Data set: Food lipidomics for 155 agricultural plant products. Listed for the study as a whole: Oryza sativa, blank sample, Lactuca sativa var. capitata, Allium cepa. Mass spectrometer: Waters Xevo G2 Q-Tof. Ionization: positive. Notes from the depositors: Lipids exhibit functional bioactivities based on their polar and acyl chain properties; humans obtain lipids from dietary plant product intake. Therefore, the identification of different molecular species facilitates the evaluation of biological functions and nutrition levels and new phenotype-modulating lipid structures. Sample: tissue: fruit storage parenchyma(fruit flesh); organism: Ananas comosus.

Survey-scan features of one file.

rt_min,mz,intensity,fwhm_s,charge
7.00,692.536,4.6e2,7,-
7.00,872.551,3.5e2,2,-
7.00,782.577,2.9e2,1,-
7.01,188.952,7.3e2,1,-
7.01,279.158,5.0e2,4,-
7.01,1468.995,4.8e2,1,-
7.01,171.142,4.3e2,2,-
7.01,915.770,3.3e2,2,-
7.01,910.707,3.2e2,1,-
7.02,847.302,8.4e2,1,-
7.02,690.504,5.3e2,4,1
7.02,195.120,5.3e2,1,-
7.02,125.110,4.8e2,11,-
7.02,716.523,3.1e2,3,-
7.03,727.614,4.9e2,2,1
7.03,183.147,4.1e2,2,-
7.03,765.691,3.9e2,2,-
7.03,1449.989,3.6e2,3,-
7.03,722.685,6.1e2,3,-
7.03,171.149,6.1e2,9,-
7.03,111.094,4.6e2,2,-
7.03,693.513,3.7e2,1,-
7.03,1467.979,3.3e2,1,-
7.03,158.156,3.2e2,3,-
7.03,787.590,4.7e2,3,-
7.03,338.346,3.5e2,2,-
7.04,190.959,7.3e2,4,-
7.04,301.215,5.8e2,2,-
7.04,183.151,5.0e2,2,-
7.04,1468.008,5.0e2,3,-
7.04,207.152,2.9e2,3,-
7.04,871.590,5.3e2,2,-
7.04,690.511,4.1e2,5,-
7.04,427.369,3.8e2,4,-
7.05,909.274,7.8e2,1,-
7.05,207.164,5.1e2,1,-
7.05,155.119,3.3e2,2,-
7.05,450.360,3.1e2,3,-
7.05,111.091,7.3e2,3,-
7.05,721.483,2.7e2,2,-
7.06,906.271,9.5e2,2,-
7.06,241.203,2.7e2,1,-
7.06,151.124,3.8e2,1,-
7.06,338.338,4.0e2,4,-
7.06,782.566,3.4e2,3,-
7.07,1054.853,7.2e2,3,-
7.07,723.683,6.7e2,3,1
7.07,183.148,3.8e2,2,-
7.07,603.538,4.7e2,3,-
7.07,199.170,3.7e2,3,-
7.07,114.093,3.1e2,5,-
7.07,155.113,3.0e2,2,-
7.08,756.550,3.6e2,2,-
7.08,209.079,2.8e2,3,-
7.09,142.123,7.4e2,1,-
7.09,760.572,3.6e2,3,-
7.09,392.292,3.4e2,3,-
7.09,1467.016,3.3e2,1,-
7.09,904.539,3.2e2,1,-
7.09,909.271,3.5e2,3,-
7.10,855.698,1.0e3,2,-
7.10,871.572,6.4e2,3,-
7.10,1011.833,5.2e2,2,-
7.10,167.035,5.0e2,1,-
7.10,906.252,4.0e2,3,-
7.10,889.772,3.6e2,3,-
7.10,1010.821,3.0e2,3,-
7.10,111.090,4.6e2,2,-
7.10,860.557,2.8e2,1,-
7.10,841.672,2.7e2,1,1
7.10,692.528,6.5e2,2,-
7.10,786.602,6.2e2,3,-
7.10,910.712,2.9e2,2,-
7.11,815.676,5.2e2,4,-
7.11,761.581,2.8e2,2,-
7.11,855.685,9.3e2,3,-
7.11,690.520,3.7e2,3,-
7.11,908.266,3.5e2,3,-
7.12,139.124,7.2e2,4,-
7.12,855.722,5.2e2,3,-
7.12,686.650,4.1e2,2,-
7.12,883.691,3.1e2,4,-
7.12,907.248,2.9e2,3,-
7.12,197.082,9.8e2,4,1
7.12,840.686,8.2e2,4,-
7.12,928.722,5.0e2,5,-
7.12,817.612,4.2e2,2,-
7.12,749.611,3.9e2,2,-
7.12,659.617,3.6e2,1,-
7.12,883.705,3.4e2,2,-
7.12,797.658,3.3e2,2,-
7.12,856.706,3.0e2,3,-
7.13,197.080,9.1e2,5,1
7.13,190.956,8.4e2,2,-
7.13,301.214,4.1e2,9,-
7.13,128.105,3.8e2,5,-
7.13,183.147,3.7e2,2,-
7.13,171.136,3.0e2,3,-
7.13,929.739,3.0e2,4,-
7.13,861.558,4.6e2,2,-
7.13,807.567,4.3e2,2,-
7.13,693.519,3.7e2,1,-
7.13,156.137,3.6e2,2,-
7.13,797.634,3.4e2,3,-
7.13,1055.850,3.0e2,1,-
7.14,893.714,6.2e2,4,-
7.14,872.581,3.9e2,2,-
7.14,338.341,4.0e2,2,-
7.14,125.102,2.7e2,3,-
7.14,807.530,7.9e2,2,-
7.14,809.681,5.7e2,6,1
7.14,909.699,4.8e2,4,-
7.14,155.117,3.9e2,1,-
7.14,841.689,3.2e2,4,-
7.14,699.626,3.0e2,3,-
7.15,861.528,7.9e2,4,-
7.15,574.560,7.4e2,3,-
7.15,871.585,6.7e2,2,-
7.15,301.220,5.3e2,3,-
7.15,760.603,5.1e2,2,-
7.15,910.716,4.8e2,2,-
7.15,690.484,3.0e2,3,-
7.15,906.261,5.7e2,2,-
7.15,692.524,5.1e2,2,-
7.15,826.665,4.2e2,4,-
7.16,717.700,5.3e2,3,-
7.16,679.598,4.0e2,4,-
7.16,690.497,3.6e2,2,-
7.16,142.123,2.9e2,2,-
7.16,1001.410,2.7e2,2,-
7.16,808.550,2.7e2,3,-
7.17,718.546,5.6e2,4,-
7.17,575.558,4.8e2,2,-
7.17,908.687,3.7e2,3,-
7.17,167.035,3.6e2,3,-
7.17,188.958,9.3e2,6,-
7.17,290.285,4.8e2,5,-
7.17,719.550,4.3e2,5,-
7.17,715.663,3.9e2,1,-
7.17,842.702,2.9e2,3,-
7.18,770.663,8.2e2,2,-
7.18,190.962,6.3e2,2,-
7.18,251.178,4.9e2,3,-
7.18,691.439,4.0e2,3,-
7.18,602.572,3.7e2,3,-
7.18,907.265,3.1e2,1,-
7.18,932.766,9.6e2,4,1
7.18,114.093,4.5e2,5,-
7.18,199.171,3.3e2,4,-
7.18,195.119,2.9e2,2,-
7.19,128.108,4.4e2,3,-
7.19,715.672,5.8e2,2,-
7.19,689.439,5.1e2,2,-
7.19,716.531,4.5e2,1,-
7.19,730.671,4.1e2,1,-
7.19,872.569,3.2e2,5,-
7.19,383.368,2.8e2,3,-
7.19,698.644,8.4e2,3,-
7.19,207.159,6.0e2,5,-
7.19,718.519,4.7e2,2,-
7.19,760.579,3.6e2,5,-
7.19,167.031,2.7e2,2,-
7.20,149.932,1.0e3,3,-
7.20,641.600,4.6e2,2,-
7.20,614.584,4.3e2,2,-
7.20,392.287,7.3e2,4,-
7.20,158.154,5.3e2,1,-
7.20,752.636,4.1e2,1,-
7.20,1080.865,3.1e2,2,-
7.20,149.134,2.7e2,3,-
7.21,702.670,4.6e2,2,-
7.21,714.519,3.6e2,3,-
7.21,760.599,3.2e2,2,-
7.21,129.100,3.0e2,2,-
7.21,149.028,7.1e2,2,-
7.21,786.597,5.6e2,2,-
7.21,871.569,4.9e2,3,-
7.21,726.671,2.6e2,2,-
7.22,171.152,5.8e2,4,-
7.22,279.158,3.7e2,3,-
7.23,718.531,6.9e2,3,1
7.23,338.339,6.6e2,8,-
7.23,692.529,6.3e2,3,-
7.23,676.635,6.3e2,3,-
7.23,860.575,3.9e2,2,-
7.23,700.647,4.1e2,6,-
7.23,688.481,3.9e2,2,-
7.23,690.496,3.5e2,2,-
7.23,151.124,3.5e2,5,-
7.23,1106.884,3.4e2,3,-
7.24,149.930,1.0e3,2,-
7.24,167.035,5.5e2,2,-
7.24,701.500,3.1e2,2,-
7.24,954.739,4.7e2,5,-
7.24,171.148,4.1e2,9,-
7.25,971.594,7.3e2,4,-
7.25,183.148,4.8e2,4,-
7.25,688.492,4.8e2,6,-
7.25,924.764,3.0e2,3,-
7.26,190.959,1.0e3,14,-
7.26,698.655,2.9e2,4,-
7.26,974.607,2.7e2,3,-
7.28,147.930,9.9e2,9,-
7.28,1008.320,3.3e2,7,-
7.28,714.498,2.9e2,6,-
7.29,1009.316,7.5e2,5,-
7.29,982.496,5.7e2,3,-
7.29,1073.149,4.5e2,4,-
7.31,1008.296,8.0e2,5,-
7.31,982.149,7.8e2,7,-
7.31,1010.300,6.3e2,4,1
7.31,1071.147,2.9e2,6,-
7.33,155.122,4.5e2,8,-
7.34,724.682,7.6e2,5,-
7.34,690.493,2.9e2,8,-
7.36,690.526,4.2e2,5,-
7.36,690.653,3.1e2,4,-
7.36,752.678,3.1e2,5,-
7.37,1017.802,6.0e2,4,-
7.38,251.183,6.9e2,3,-
7.38,1018.787,5.5e2,4,-
7.38,907.748,4.8e2,5,-
7.39,1012.848,8.3e2,5,1
7.39,125.105,4.1e2,6,-
7.39,118.089,3.0e2,3,-
7.39,740.628,7.7e2,2,-
7.39,540.468,6.0e2,7,-
7.39,183.148,4.5e2,1,-
7.39,301.213,4.4e2,4,-
7.39,1013.819,4.1e2,2,-
7.39,114.094,3.4e2,8,-
7.39,787.593,3.3e2,2,-
7.39,894.751,4.7e2,2,-
7.39,280.160,4.0e2,2,-
7.40,169.134,9.5e2,16,-
7.40,149.023,9.5e2,22,-
7.40,714.678,6.4e2,3,1
7.40,392.285,6.1e2,6,-
7.40,923.328,4.3e2,3,-
7.40,183.155,4.1e2,2,-
7.40,741.663,4.0e2,2,-
7.40,760.589,3.5e2,5,-
7.41,151.125,5.1e2,2,-
7.41,902.798,3.5e2,2,-
7.41,727.642,2.7e2,2,-
7.41,739.625,6.6e2,3,-
7.41,542.483,3.3e2,3,-
7.42,188.961,6.7e2,2,-
7.42,739.641,6.0e2,5,-
7.42,689.646,4.8e2,2,-
7.42,867.735,3.4e2,1,-
7.42,871.555,2.9e2,2,-
7.42,1038.851,7.2e2,4,-
7.42,614.593,4.7e2,3,-
7.42,1013.840,3.0e2,1,-
7.42,537.438,8.2e2,2,-
7.42,301.216,7.5e2,1,-
7.42,427.377,7.3e2,4,-
7.42,209.150,4.3e2,2,-
7.42,924.301,3.1e2,2,-
7.43,894.775,3.2e2,2,-
7.43,111.094,6.2e2,4,-
7.43,1039.852,4.1e2,2,-
7.43,938.735,3.0e2,3,-
7.43,907.758,2.9e2,3,-
7.43,700.620,2.7e2,3,-
7.44,188.958,9.7e2,13,-
7.44,935.780,8.0e2,3,-
7.44,190.949,4.7e2,3,-
7.44,872.583,3.4e2,1,-
7.44,1008.825,3.4e2,3,-
7.44,908.727,3.1e2,2,-
7.45,897.697,4.1e2,4,-
7.45,740.672,5.3e2,4,1
7.45,338.348,3.5e2,2,-
7.46,920.758,6.2e2,4,-
7.46,784.741,4.7e2,2,-
7.46,872.575,2.9e2,2,-
7.47,171.148,5.4e2,2,-
7.47,128.110,4.6e2,3,-
7.47,413.259,4.4e2,2,-
7.47,125.108,4.2e2,8,-
7.47,984.292,3.1e2,3,-
7.47,785.735,5.0e2,3,-
7.47,778.688,4.9e2,3,-
7.47,167.030,3.7e2,2,-
7.47,714.501,2.9e2,3,-
7.48,983.286,6.6e2,1,-
7.48,894.732,5.7e2,1,-
7.48,873.574,4.9e2,2,-
7.48,871.586,3.8e2,2,-
7.48,719.553,3.0e2,4,-
7.48,640.595,2.8e2,2,-
7.48,118.086,2.6e2,2,-
7.49,760.587,5.1e2,3,-
7.49,156.140,3.3e2,1,-
7.49,981.270,6.4e2,3,-
7.49,920.744,5.0e2,2,-
7.49,936.704,4.0e2,4,-
7.50,169.134,8.2e2,7,-
7.50,867.727,3.8e2,2,-
7.50,939.721,3.2e2,1,-
7.50,690.517,2.9e2,3,-
7.50,724.483,2.8e2,2,-
7.50,872.598,2.7e2,1,-
7.50,427.383,5.2e2,4,-
7.50,740.679,5.1e2,3,-
7.50,782.695,3.2e2,4,-
7.50,577.522,2.9e2,3,-
7.51,171.150,6.1e2,2,-
7.51,919.731,3.8e2,2,-
7.51,338.336,3.4e2,2,-
7.51,760.568,3.0e2,2,-
7.51,1065.868,2.7e2,2,-
7.51,938.735,5.2e2,1,-
7.51,1064.904,3.0e2,2,-
7.51,688.484,2.9e2,4,-
7.51,741.695,2.6e2,1,-
7.51,147.924,7.9e2,1,-
7.52,167.035,4.6e2,3,-
7.52,125.106,5.4e2,2,-
7.52,690.504,4.2e2,6,-
7.52,778.700,3.5e2,2,-
7.52,151.123,3.4e2,5,-
7.53,170.134,6.3e2,2,-
7.53,114.089,3.2e2,3,-
7.53,190.956,9.2e2,4,-
7.53,128.106,3.9e2,11,-
7.54,718.527,7.6e2,2,-
7.54,916.799,7.2e2,2,-
7.54,766.686,5.2e2,3,-
7.54,142.122,3.1e2,6,-
7.55,692.521,6.2e2,2,-
7.55,183.149,5.0e2,4,-
7.55,760.576,3.5e2,2,-
7.55,884.749,3.0e2,2,-
7.55,171.152,3.7e2,2,-
7.55,786.572,3.3e2,2,-
7.55,937.727,9.2e2,7,1
7.55,917.801,5.3e2,3,-
7.55,714.496,4.0e2,2,-
7.55,129.106,2.9e2,3,-
7.56,714.510,5.3e2,2,-
7.56,279.162,4.1e2,4,-
7.56,690.515,6.7e2,2,-
7.56,842.729,6.2e2,3,1
7.57,149.028,7.0e2,2,-
7.57,697.490,3.6e2,3,-
7.57,872.563,2.9e2,3,-
7.57,427.373,5.8e2,4,-
7.57,392.284,5.0e2,2,-
7.57,718.548,4.1e2,3,-
7.57,155.120,3.5e2,9,-
7.58,234.058,3.9e2,2,-
7.58,338.345,3.9e2,3,-
7.58,428.376,3.4e2,2,-
7.58,207.163,3.1e2,6,-
7.58,1024.827,6.6e2,1,-
7.58,688.487,5.5e2,4,-
7.58,167.035,3.6e2,3,-
7.58,537.450,6.5e2,2,-
7.59,149.024,8.8e2,3,-
7.59,279.157,6.0e2,3,-
7.59,892.743,2.9e2,3,-
7.60,786.591,4.5e2,3,-
7.61,726.673,5.3e2,2,1
7.61,686.646,4.3e2,3,-
7.61,183.143,3.4e2,3,-
7.61,686.660,5.9e2,2,-
7.61,692.530,3.6e2,3,-
7.61,693.533,2.8e2,2,-
7.62,190.959,9.0e2,19,-
7.62,330.339,7.3e2,4,-
7.62,851.716,5.5e2,4,-
7.62,301.218,4.5e2,8,-
7.62,767.697,3.7e2,3,-
7.62,114.091,3.0e2,4,-
7.62,754.688,7.6e2,3,-
7.62,981.267,5.4e2,2,-
7.62,427.389,4.4e2,4,-
7.62,767.684,4.1e2,2,-
7.62,687.640,3.6e2,2,-
7.62,721.491,2.7e2,2,-
7.62,301.212,7.2e2,3,-
7.62,691.461,5.9e2,6,-
7.62,195.123,4.0e2,3,-
7.63,149.027,5.8e2,4,-
7.63,694.468,4.5e2,1,-
7.63,607.548,2.9e2,3,-
7.64,692.464,5.5e2,2,-
7.64,692.520,4.8e2,6,-
7.64,125.110,3.6e2,16,-
7.64,183.150,3.4e2,13,-
7.65,644.623,4.4e2,4,-
7.66,171.148,6.1e2,11,-
7.66,169.137,5.8e2,6,-
7.66,690.518,4.0e2,5,-
7.66,1146.170,3.9e2,5,-
7.66,167.039,3.8e2,5,-
7.66,939.768,3.2e2,6,-
